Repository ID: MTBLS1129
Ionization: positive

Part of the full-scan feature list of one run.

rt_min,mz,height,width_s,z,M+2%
0.38,317.192,1.2e4,3,-,-
0.38,563.017,7.4e3,3,-,-
0.38,488.262,6.4e3,2,-,-
0.39,102.090,3.3e4,1,-,-
0.39,324.057,2.8e4,1,-,-
0.39,362.015,2.6e4,2,-,-
0.39,230.097,2.3e4,2,-,-
0.39,276.120,1.9e4,2,-,-
0.39,346.041,1.7e4,2,-,-
0.39,363.188,1.5e4,1,-,-
0.39,371.113,1.4e4,2,-,-
0.39,689.217,1.3e4,2,1,-
0.39,369.247,1.2e4,2,1,-
0.39,317.195,1.1e4,3,-,-
0.39,343.208,1.0e4,2,-,-
0.39,867.250,9.2e3,2,-,-
0.39,851.273,8.2e3,1,-,-
0.39,314.077,7.8e3,2,-,-
0.39,304.163,7.4e3,4,-,-
0.39,272.173,7.2e3,2,-,-
0.39,374.217,6.8e3,1,-,-
0.39,432.244,6.5e3,1,-,-
0.39,233.024,6.1e3,3,-,-
0.39,331.206,5.8e3,3,-,-
0.39,333.138,5.6e3,2,-,-
0.39,402.241,5.1e3,2,-,-
0.40,348.072,7.0e4,2,1,-
0.40,136.062,3.5e4,2,-,-
0.40,361.185,3.4e4,1,-,-
0.40,112.049,2.3e4,2,-,-
0.40,188.127,2.2e4,1,-,-
0.40,238.039,2.0e4,2,-,-
0.40,246.090,1.8e4,2,-,-
0.40,268.087,1.6e4,2,-,-
0.40,186.109,1.6e4,2,-,-
0.40,176.037,1.5e4,2,-,-
0.40,360.224,1.1e4,2,-,-
0.40,327.068,1.1e4,2,-,-
0.40,386.241,9.7e3,2,-,-
0.40,484.280,8.6e3,1,1,-
0.40,375.224,7.7e3,3,-,-
0.40,541.301,7.6e3,2,-,-
0.40,416.249,7.5e3,2,-,-
0.40,189.124,6.9e3,2,-,-
0.40,259.091,6.7e3,2,-,-
0.40,347.029,6.6e3,2,-,-
0.40,345.215,6.2e3,2,-,-
0.40,484.119,5.3e3,2,-,-
0.40,311.970,5.3e3,4,-,-
0.40,187.057,5.2e3,3,-,-
0.40,363.004,5.1e3,3,-,-
0.40,385.130,1.2e4,2,-,-
0.40,166.085,1.1e4,2,-,-
0.40,192.160,9.6e3,2,-,-
0.40,275.933,9.0e3,3,-,-
0.40,332.885,5.4e3,2,-,-
0.40,406.210,5.0e3,2,-,-
0.41,146.026,1.8e4,2,-,-
0.41,275.936,9.3e3,6,-,-
0.41,234.908,7.6e3,4,-,-
0.41,145.049,7.5e3,1,-,-
0.41,192.031,5.4e3,2,-,-
0.42,193.930,1.1e4,9,1,-
0.42,161.979,1.1e4,8,1,-
0.42,136.930,3.6e4,9,-,-
0.42,279.092,7.2e3,5,1,-
0.43,204.995,1.6e4,8,-,-
0.43,179.990,5.6e3,9,-,-
0.45,195.968,2.4e4,9,-,-
0.45,188.175,6.1e3,7,-,-
0.46,646.044,7.9e3,5,1,-
0.47,270.952,1.6e4,4,-,-
0.47,306.995,6.8e3,4,-,-
0.47,279.092,6.2e3,2,-,-
0.48,218.983,1.5e4,8,-,-
0.48,172.975,9.0e3,6,-,-
0.48,232.013,6.6e3,3,-,-
0.51,110.007,1.9e4,7,-,-
0.51,156.041,7.3e3,6,-,-
0.51,112.005,6.0e3,6,-,-
0.52,128.950,1.6e4,8,-,-
0.52,159.968,6.0e3,5,-,-
0.52,167.012,5.7e3,6,-,-
0.52,279.096,7.0e4,2,-,-
0.52,316.055,4.1e4,2,-,-
0.52,241.980,3.7e4,2,-,-
0.52,88.952,2.6e4,1,-,-
0.52,141.000,2.2e4,1,-,-
0.52,280.096,1.2e4,3,-,-
0.52,151.034,9.2e3,1,-,-
0.53,136.061,2.0e4,2,-,-
0.53,160.134,1.7e4,2,1,-
0.53,202.038,8.6e3,2,-,-
0.54,196.986,1.5e4,2,-,-
0.54,189.123,8.2e3,2,-,-
0.54,434.116,7.2e3,2,2,-
0.54,210.019,5.1e3,1,-,-
0.54,205.100,4.4e4,1,-,-
0.54,348.072,4.0e4,2,-,-
0.54,112.050,2.2e4,2,-,-
